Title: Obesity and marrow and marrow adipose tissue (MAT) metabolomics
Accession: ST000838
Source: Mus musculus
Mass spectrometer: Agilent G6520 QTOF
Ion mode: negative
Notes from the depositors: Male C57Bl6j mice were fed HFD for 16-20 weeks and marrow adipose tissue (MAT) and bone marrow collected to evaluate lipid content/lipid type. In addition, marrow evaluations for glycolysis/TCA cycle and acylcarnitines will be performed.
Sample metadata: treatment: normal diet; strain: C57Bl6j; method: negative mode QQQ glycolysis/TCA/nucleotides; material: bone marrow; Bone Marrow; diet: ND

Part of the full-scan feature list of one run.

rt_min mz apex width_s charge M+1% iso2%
2.82 329.251 4.8e5 10 1 24 -
2.82 307.267 3.1e5 9 1 22 -
2.82 295.266 4.7e4 10 1 22 -
2.82 363.213 3.7e4 11 1 25 -
2.82 358.248 1.4e4 8 - - -
2.82 379.254 9.2e3 10 1 31 -
2.82 367.239 5.8e3 11 - - -
2.84 168.991 1.3e5 11 1 3 -
2.84 365.219 1.8e4 10 - - -
2.86 305.250 2.9e5 11 1 20 -
2.86 279.042 7.6e4 23 1 14 34
2.86 833.523 3.2e4 11 1 49 -
2.86 835.537 1.9e4 12 1 42 19
2.86 212.981 1.2e4 11 - - -
2.87 303.236 1.5e6 10 1 22 -
2.87 321.220 1.3e4 8 1 25 -
2.87 377.239 8.2e3 11 1 34 -
2.87 398.330 7.6e3 10 - - -
2.89 281.251 7.4e6 10 1 22 -
2.89 269.251 1.7e5 11 1 19 -
2.89 339.211 2.3e4 9 1 26 -
2.91 627.503 9.2e3 9 1 44 25
2.92 301.220 1.4e5 9 1 22 -
2.92 559.307 1.5e4 9 1 31 14
2.94 279.236 5.3e6 10 1 21 -
2.94 271.231 1.0e5 9 1 18 3
2.94 511.306 1.7e4 9 - - -
2.94 535.308 7.1e3 9 - - -
2.96 255.236 9.7e6 10 1 21 2
2.96 267.235 1.1e5 10 1 19 -
2.96 555.277 9.6e4 9 1 30 -
2.96 557.291 3.0e4 9 1 28 -
2.96 372.313 1.3e4 11 - - -
2.96 256.079 1.2e4 4 - - -
2.97 277.220 2.9e5 9 1 19 -
2.97 509.292 1.1e5 9 1 27 -
2.97 248.975 3.8e4 11 1 4 -
2.97 351.224 2.4e4 10 1 25 -
2.97 533.291 1.0e4 8 1 29 -
2.97 298.249 8.9e3 20 - - -
